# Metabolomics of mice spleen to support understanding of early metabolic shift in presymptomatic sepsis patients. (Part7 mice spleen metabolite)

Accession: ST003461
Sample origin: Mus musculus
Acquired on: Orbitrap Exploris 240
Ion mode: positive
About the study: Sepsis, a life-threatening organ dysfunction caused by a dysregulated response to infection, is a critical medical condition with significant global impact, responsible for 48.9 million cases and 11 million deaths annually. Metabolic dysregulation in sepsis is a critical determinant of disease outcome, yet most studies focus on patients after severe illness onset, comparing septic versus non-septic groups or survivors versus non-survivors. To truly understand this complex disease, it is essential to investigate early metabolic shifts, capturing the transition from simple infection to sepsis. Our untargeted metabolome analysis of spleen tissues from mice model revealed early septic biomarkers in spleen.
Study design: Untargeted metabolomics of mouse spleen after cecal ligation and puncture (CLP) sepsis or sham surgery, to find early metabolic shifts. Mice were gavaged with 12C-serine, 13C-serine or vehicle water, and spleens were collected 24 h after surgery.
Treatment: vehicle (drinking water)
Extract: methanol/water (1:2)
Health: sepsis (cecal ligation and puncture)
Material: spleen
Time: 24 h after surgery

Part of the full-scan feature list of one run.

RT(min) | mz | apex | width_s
4.56 | 153.041 | 2.9e6 | 3
4.57 | 262.140 | 3.3e6 | 3
4.59 | 381.230 | 1.2e7 | 3
4.59 | 260.160 | 6.2e6 | 3
4.59 | 254.489 | 4.4e6 | 3
4.60 | 175.108 | 1.3e7 | 3
4.60 | 104.071 | 6.0e6 | 3
4.60 | 113.035 | 4.0e6 | 3
4.60 | 267.059 | 3.0e6 | 3
4.60 | 217.118 | 1.5e6 | 3
4.61 | 233.150 | 4.6e6 | 3
4.61 | 171.149 | 3.4e6 | 3
4.62 | 221.095 | 1.6e6 | 3
4.63 | 232.129 | 1.7e6 | 3
4.64 | 338.182 | 1.5e7 | 3
4.64 | 221.648 | 1.8e6 | 3
4.65 | 247.129 | 3.0e6 | 3
4.68 | 312.701 | 1.1e7 | 3
4.68 | 260.160 | 5.3e6 | 3
4.69 | 452.728 | 2.5e6 | 3
4.70 | 299.658 | 1.9e6 | 3
4.71 | 112.051 | 8.0e6 | 3
4.71 | 322.080 | 2.6e6 | 3
4.72 | 374.240 | 4.6e6 | 3
4.72 | 530.634 | 4.2e6 | 2
4.72 | 260.197 | 2.7e6 | 3
4.72 | 124.059 | 2.0e6 | 3
4.73 | 294.181 | 9.6e6 | 3
4.73 | 215.139 | 2.8e6 | 3
4.74 | 269.161 | 6.1e6 | 3
4.74 | 233.150 | 5.7e6 | 3
4.74 | 284.664 | 5.5e6 | 3
4.74 | 568.320 | 1.7e6 | 3
4.76 | 194.118 | 7.3e6 | 7
4.81 | 126.066 | 6.9e6 | 3
4.81 | 544.315 | 1.7e6 | 3
4.81 | 242.114 | 1.6e6 | 3
4.83 | 215.103 | 1.6e6 | 4
4.88 | 232.124 | 3.1e6 | 3
4.88 | 463.241 | 2.1e6 | 3
4.89 | 366.693 | 2.4e6 | 3
4.92 | 388.238 | 2.3e6 | 3
4.92 | 535.306 | 2.1e6 | 3
4.92 | 261.144 | 1.8e6 | 3
4.93 | 260.197 | 6.4e6 | 3
4.94 | 291.671 | 4.1e7 | 3
4.94 | 582.336 | 9.1e6 | 3
4.94 | 411.271 | 1.7e6 | 3
4.98 | 465.293 | 4.0e6 | 3
4.98 | 697.436 | 1.7e6 | 3
4.99 | 484.300 | 1.9e6 | 3
4.99 | 568.976 | 1.9e6 | 3
4.99 | 240.650 | 1.5e6 | 3
5.00 | 288.203 | 3.1e7 | 3
5.00 | 203.139 | 5.0e6 | 3
5.00 | 239.103 | 3.7e6 | 3
5.02 | 246.145 | 4.6e6 | 3
5.02 | 268.127 | 1.9e6 | 3
5.04 | 261.144 | 2.2e6 | 3
5.06 | 137.046 | 2.4e7 | 3
5.06 | 322.187 | 1.5e7 | 3
5.06 | 269.088 | 6.9e6 | 3
5.06 | 537.169 | 3.2e6 | 2
5.06 | 559.151 | 2.2e6 | 2
5.07 | 291.070 | 4.5e6 | 3
5.08 | 319.708 | 2.3e6 | 3
5.11 | 288.203 | 1.0e7 | 3
5.12 | 284.099 | 4.5e6 | 3
5.12 | 152.057 | 3.9e6 | 3
5.12 | 189.123 | 1.6e6 | 3
5.13 | 203.139 | 8.9e6 | 3
5.13 | 86.096 | 2.7e6 | 3
5.16 | 246.145 | 1.9e6 | 3
5.16 | 151.096 | 1.9e6 | 4
5.16 | 280.129 | 1.9e6 | 3
5.19 | 137.046 | 3.1e7 | 3
5.19 | 505.179 | 1.1e7 | 3
5.19 | 527.161 | 5.0e6 | 3
5.19 | 528.241 | 4.7e6 | 3
5.19 | 276.155 | 4.3e6 | 3
5.19 | 253.093 | 4.1e6 | 3
5.19 | 473.308 | 3.9e6 | 3
5.19 | 275.075 | 3.7e6 | 4
5.24 | 189.123 | 1.9e7 | 3
5.24 | 72.081 | 2.6e6 | 3
5.24 | 86.096 | 1.7e6 | 3
5.26 | 268.104 | 1.5e7 | 3
5.27 | 152.057 | 3.2e7 | 3
5.27 | 444.199 | 3.5e6 | 3
5.27 | 290.086 | 3.2e6 | 4
5.27 | 160.076 | 2.9e6 | 3
5.27 | 535.201 | 2.0e6 | 3
5.28 | 219.134 | 5.8e6 | 3
5.29 | 283.176 | 3.2e6 | 3
5.29 | 455.748 | 2.2e6 | 3
5.30 | 253.118 | 1.5e6 | 3
5.31 | 132.102 | 5.0e6 | 2
5.31 | 72.081 | 4.0e6 | 3
5.32 | 217.155 | 2.2e7 | 3
5.32 | 551.323 | 1.6e6 | 3
5.35 | 330.166 | 1.9e6 | 3
5.36 | 346.091 | 2.0e7 | 3
5.36 | 416.287 | 4.0e6 | 3
5.36 | 517.977 | 3.0e6 | 3
5.37 | 294.145 | 8.9e6 | 3
5.38 | 239.132 | 8.7e6 | 3
5.38 | 477.257 | 6.5e6 | 3
5.38 | 352.198 | 2.6e6 | 3
5.38 | 520.772 | 2.0e6 | 3
5.39 | 268.104 | 5.5e6 | 3
5.39 | 538.802 | 5.2e6 | 3
5.39 | 359.537 | 1.9e6 | 3
5.39 | 303.145 | 1.5e6 | 3
5.40 | 294.181 | 2.2e6 | 3
5.42 | 472.251 | 2.1e6 | 3
5.42 | 243.183 | 1.8e6 | 3
5.43 | 260.160 | 8.8e6 | 3
5.43 | 267.134 | 1.9e6 | 3
5.45 | 467.741 | 1.6e6 | 3
5.46 | 252.109 | 5.0e7 | 3
5.46 | 164.074 | 1.4e7 | 3
5.46 | 136.062 | 9.7e6 | 2
5.46 | 147.047 | 4.1e6 | 3
5.46 | 104.053 | 3.8e6 | 3
5.46 | 445.277 | 3.4e6 | 3
5.47 | 281.113 | 4.0e6 | 3
5.51 | 128.131 | 7.3e6 | 2
5.52 | 174.136 | 4.1e7 | 3
5.52 | 231.134 | 1.7e6 | 3
5.53 | 265.079 | 2.8e7 | 3
5.53 | 127.050 | 2.2e7 | 3
5.53 | 274.213 | 1.5e7 | 3
5.53 | 243.098 | 8.2e6 | 3
5.53 | 485.188 | 4.9e6 | 3
5.53 | 507.170 | 4.8e6 | 3
5.53 | 221.095 | 4.5e6 | 3
5.53 | 173.130 | 2.2e6 | 3
5.56 | 233.150 | 7.3e6 | 3
5.56 | 322.187 | 3.6e6 | 3
5.57 | 120.081 | 2.3e7 | 3
5.57 | 331.234 | 5.8e6 | 3
5.58 | 166.086 | 3.9e7 | 3
5.59 | 249.127 | 1.0e7 | 3
5.59 | 969.056 | 3.1e6 | 3
5.60 | 775.647 | 1.3e7 | 3
5.60 | 775.446 | 1.1e7 | 3
5.60 | 775.847 | 9.3e6 | 3
5.60 | 776.048 | 5.7e6 | 3
5.60 | 775.246 | 5.3e6 | 3
5.60 | 969.307 | 3.5e6 | 3
5.60 | 555.307 | 2.3e6 | 3
5.60 | 968.805 | 1.7e6 | 3
5.61 | 487.324 | 1.9e7 | 3
5.62 | 232.154 | 2.2e6 | 3
5.62 | 288.192 | 2.1e6 | 3
5.63 | 302.219 | 7.4e6 | 3
5.63 | 243.183 | 2.5e6 | 3
5.63 | 801.251 | 1.6e6 | 3
5.65 | 785.647 | 3.4e6 | 4
5.65 | 785.446 | 3.0e6 | 3
5.65 | 785.848 | 2.6e6 | 4
5.65 | 203.139 | 2.0e6 | 3
5.65 | 786.048 | 1.5e6 | 3
5.66 | 253.118 | 8.6e6 | 3
5.66 | 295.129 | 1.8e6 | 3
5.68 | 195.123 | 7.4e6 | 3
5.68 | 281.150 | 4.1e6 | 3
5.69 | 219.134 | 1.0e7 | 3
5.69 | 758.040 | 5.6e6 | 3
5.69 | 758.641 | 2.6e6 | 3
5.69 | 947.298 | 2.4e6 | 3
5.69 | 947.549 | 2.2e6 | 3
5.70 | 758.240 | 5.8e6 | 3
5.70 | 758.441 | 4.4e6 | 3
5.70 | 757.840 | 2.8e6 | 3
5.73 | 203.139 | 1.1e7 | 3
5.73 | 543.277 | 2.4e6 | 3
5.74 | 246.145 | 2.6e6 | 3
5.74 | 768.241 | 1.7e6 | 3
5.74 | 340.198 | 1.6e6 | 3
5.74 | 960.049 | 1.6e6 | 3
5.74 | 768.040 | 1.6e6 | 3
5.76 | 589.354 | 1.4e7 | 3
5.76 | 442.267 | 1.6e6 | 3
5.77 | 799.859 | 4.8e6 | 3
5.77 | 799.659 | 4.6e6 | 3
5.77 | 800.060 | 4.1e6 | 3
5.77 | 799.458 | 2.2e6 | 3
5.77 | 800.260 | 2.1e6 | 3
5.77 | 540.801 | 1.9e6 | 3
5.78 | 261.145 | 3.1e6 | 3
5.78 | 279.134 | 2.5e6 | 9
5.80 | 237.123 | 1.4e7 | 3
5.80 | 260.160 | 4.9e6 | 3
5.80 | 220.118 | 4.4e6 | 3
5.80 | 243.134 | 1.6e6 | 3
5.80 | 120.081 | 1.5e6 | 6
5.82 | 196.097 | 1.0e7 | 3
5.82 | 179.070 | 3.2e6 | 3
5.82 | 517.275 | 3.2e6 | 3
5.82 | 618.365 | 2.9e6 | 3
5.82 | 249.127 | 1.5e6 | 3
5.84 | 782.453 | 2.2e6 | 3
5.84 | 613.033 | 2.1e6 | 3
5.84 | 782.252 | 1.9e6 | 4
5.84 | 189.123 | 1.7e6 | 3
5.84 | 782.653 | 1.5e6 | 3
5.86 | 223.108 | 6.0e6 | 3
5.86 | 286.176 | 3.6e6 | 5
5.87 | 203.139 | 4.2e7 | 3
5.87 | 132.102 | 6.0e6 | 3
5.87 | 225.121 | 4.2e6 | 3
5.87 | 405.271 | 3.6e6 | 3
5.87 | 157.133 | 2.0e6 | 3
5.89 | 233.149 | 7.6e6 | 3
5.90 | 359.229 | 2.3e6 | 3
5.91 | 316.212 | 3.0e6 | 3
5.92 | 792.249 | 1.7e6 | 4
5.92 | 660.376 | 1.6e6 | 3
5.92 | 792.048 | 1.5e6 | 4
5.92 | 792.449 | 1.5e6 | 3
5.92 | 373.281 | 1.5e6 | 3
5.93 | 308.197 | 7.5e6 | 3
5.95 | 231.170 | 8.3e6 | 3
5.95 | 278.117 | 3.9e6 | 3
5.95 | 300.099 | 1.7e6 | 3
5.97 | 288.192 | 2.2e6 | 3
5.98 | 336.203 | 7.6e6 | 3
5.98 | 419.227 | 2.2e6 | 3
5.99 | 671.054 | 6.1e6 | 3
5.99 | 243.134 | 5.5e6 | 3
5.99 | 261.144 | 4.0e6 | 3
6.00 | 203.139 | 1.4e7 | 3
6.00 | 86.096 | 4.6e6 | 3
6.00 | 233.150 | 3.7e6 | 3
6.00 | 225.121 | 1.9e6 | 3
6.00 | 643.360 | 1.9e6 | 3
6.01 | 239.149 | 6.6e6 | 3
6.02 | 247.129 | 6.2e6 | 3
6.02 | 267.134 | 1.9e6 | 3
6.03 | 354.706 | 1.8e6 | 3
6.04 | 430.302 | 3.3e6 | 3
6.06 | 235.111 | 8.9e6 | 3
6.06 | 274.176 | 3.2e6 | 3
6.07 | 253.118 | 6.7e6 | 3
6.08 | 469.277 | 2.6e6 | 3
6.09 | 280.129 | 2.6e6 | 3
6.09 | 574.831 | 1.7e6 | 3
6.10 | 372.190 | 2.3e6 | 3
6.11 | 332.218 | 3.2e6 | 3
6.11 | 586.339 | 2.3e6 | 3
6.11 | 274.213 | 2.2e6 | 3
6.11 | 294.145 | 1.7e6 | 3
6.14 | 146.117 | 1.6e7 | 3
6.14 | 86.096 | 9.2e6 | 3
6.14 | 263.142 | 3.7e6 | 3
6.14 | 203.139 | 2.8e6 | 3
6.14 | 678.346 | 2.1e6 | 3
6.16 | 262.119 | 7.8e6 | 3
6.16 | 159.065 | 3.0e6 | 4
6.16 | 557.293 | 2.5e6 | 3
6.16 | 245.092 | 2.4e6 | 3
6.17 | 231.170 | 1.1e7 | 3
6.17 | 188.071 | 9.6e6 | 3
6.17 | 229.155 | 7.4e6 | 11
6.17 | 205.097 | 6.0e6 | 3
6.17 | 352.187 | 3.5e6 | 3
6.17 | 374.169 | 1.8e6 | 3
6.18 | 302.219 | 8.3e6 | 3
6.18 | 316.212 | 4.7e6 | 3
6.18 | 247.165 | 2.5e6 | 3
6.18 | 575.768 | 1.5e6 | 3
6.19 | 429.234 | 1.9e6 | 3
6.20 | 237.123 | 1.2e7 | 3
6.20 | 267.134 | 1.1e7 | 3
6.20 | 540.249 | 2.6e6 | 3
6.20 | 166.086 | 2.0e6 | 3
6.21 | 146.117 | 6.0e7 | 3
6.21 | 155.154 | 6.9e6 | 3
6.21 | 294.145 | 1.8e6 | 3
6.21 | 693.831 | 1.6e6 | 3
6.22 | 86.096 | 2.4e7 | 3
6.22 | 569.312 | 1.0e7 | 3
6.22 | 283.175 | 3.0e6 | 3
6.22 | 517.809 | 2.9e6 | 3
6.22 | 300.201 | 2.7e6 | 3
6.22 | 462.890 | 1.6e6 | 3
6.23 | 658.313 | 1.9e6 | 3
6.23 | 439.211 | 1.6e6 | 3
6.24 | 496.733 | 5.3e6 | 3
6.24 | 396.706 | 2.9e6 | 3
6.25 | 614.797 | 3.7e6 | 3
6.25 | 410.200 | 3.4e6 | 3
6.25 | 737.760 | 1.8e6 | 3
6.27 | 217.155 | 4.0e6 | 3
6.28 | 540.314 | 2.8e6 | 3
6.29 | 281.113 | 2.7e6 | 3
6.30 | 632.309 | 7.4e6 | 3
6.31 | 500.585 | 7.9e6 | 3
6.31 | 750.373 | 3.7e6 | 3
6.31 | 293.150 | 2.4e6 | 3
6.32 | 231.170 | 5.7e7 | 3
6.32 | 302.207 | 4.2e6 | 3
6.32 | 253.152 | 4.0e6 | 3
6.32 | 461.333 | 3.4e6 | 2
6.33 | 300.192 | 2.2e7 | 4
6.33 | 217.155 | 5.6e6 | 3
6.33 | 659.614 | 5.3e6 | 3
6.33 | 308.160 | 4.4e6 | 3
6.33 | 322.174 | 4.0e6 | 5
6.33 | 368.229 | 4.0e6 | 3
6.33 | 659.362 | 3.9e6 | 3
6.34 | 237.123 | 6.9e6 | 3
6.36 | 130.159 | 2.3e6 | 3
6.36 | 397.261 | 1.7e6 | 3
6.37 | 114.091 | 5.9e6 | 3
6.37 | 344.228 | 3.8e6 | 3
6.38 | 265.155 | 2.9e6 | 3
6.39 | 505.256 | 3.0e6 | 3
6.39 | 576.320 | 1.7e6 | 3
6.39 | 650.315 | 1.6e6 | 3
6.41 | 180.102 | 5.0e7 | 3
6.41 | 120.081 | 1.7e7 | 3
6.41 | 524.263 | 2.8e6 | 3
6.41 | 202.084 | 2.0e6 | 3
6.41 | 720.889 | 1.7e6 | 3
6.41 | 711.872 | 1.6e6 | 3
6.41 | 547.257 | 1.6e6 | 3
6.41 | 163.075 | 1.5e6 | 3
6.42 | 276.134 | 2.2e6 | 3
6.43 | 617.885 | 1.5e6 | 3
6.46 | 512.300 | 3.8e7 | 3
6.46 | 767.946 | 2.4e7 | 3
6.46 | 295.165 | 4.1e6 | 3
6.46 | 503.741 | 3.0e6 | 3
6.46 | 281.150 | 2.0e6 | 3
6.47 | 554.330 | 1.7e6 | 3
6.47 | 795.109 | 1.6e6 | 3
6.48 | 639.317 | 4.1e6 | 3
6.49 | 276.134 | 3.0e7 | 3
6.49 | 298.116 | 1.2e7 | 3
6.49 | 259.108 | 8.0e6 | 3
6.49 | 388.254 | 6.6e6 | 3
6.49 | 551.261 | 4.1e6 | 3
6.49 | 314.090 | 2.6e6 | 3
6.49 | 245.186 | 2.5e6 | 3
6.50 | 334.180 | 1.9e6 | 3
6.51 | 227.175 | 3.0e6 | 3
6.53 | 265.155 | 1.4e7 | 3
6.53 | 243.170 | 2.4e6 | 3
6.54 | 689.358 | 4.4e6 | 3
6.54 | 660.602 | 4.3e6 | 3
6.54 | 660.351 | 3.0e6 | 3
6.54 | 689.108 | 2.8e6 | 3
6.57 | 516.972 | 6.9e6 | 3
6.57 | 263.142 | 6.3e6 | 3
6.57 | 774.954 | 4.0e6 | 3
6.58 | 251.139 | 1.5e7 | 3
6.58 | 231.170 | 9.2e6 | 3
6.58 | 432.280 | 2.9e6 | 3
6.58 | 273.121 | 2.9e6 | 3
6.58 | 304.166 | 2.7e6 | 3
6.59 | 243.170 | 4.9e6 | 3
6.59 | 329.150 | 2.6e6 | 3
6.59 | 282.142 | 1.9e6 | 3
6.60 | 245.186 | 9.8e6 | 3
6.60 | 553.838 | 3.0e6 | 3
6.60 | 647.825 | 2.2e6 | 3
6.60 | 703.899 | 1.9e6 | 3
6.61 | 274.176 | 3.4e6 | 3
6.61 | 346.234 | 2.8e6 | 3
6.61 | 368.216 | 2.5e6 | 3
6.61 | 373.281 | 2.0e6 | 3
6.62 | 401.287 | 6.2e6 | 3
6.62 | 619.814 | 4.8e6 | 4
6.62 | 413.545 | 1.6e6 | 4
6.63 | 233.149 | 6.1e6 | 3
6.63 | 255.131 | 2.8e6 | 3
6.65 | 670.338 | 4.8e6 | 4
6.65 | 442.556 | 1.8e6 | 4
6.67 | 663.330 | 1.9e7 | 4
6.67 | 316.127 | 3.5e6 | 3
6.67 | 294.145 | 3.3e6 | 3
6.67 | 476.306 | 2.6e6 | 3
6.67 | 203.139 | 2.3e6 | 3
6.67 | 225.121 | 1.8e6 | 3
6.68 | 238.099 | 7.3e6 | 3
6.68 | 330.239 | 5.8e6 | 3
6.69 | 245.186 | 2.9e6 | 3
6.69 | 430.243 | 1.9e6 | 3
6.69 | 718.115 | 1.9e6 | 3
6.69 | 689.358 | 1.7e6 | 3
6.70 | 217.155 | 1.5e7 | 3
6.70 | 219.113 | 1.1e7 | 3
6.70 | 202.086 | 1.0e7 | 3
6.70 | 239.136 | 4.4e6 | 3
6.70 | 146.117 | 2.6e6 | 3
6.70 | 241.094 | 2.1e6 | 3
6.70 | 263.139 | 2.0e6 | 3
6.71 | 297.127 | 1.8e6 | 3
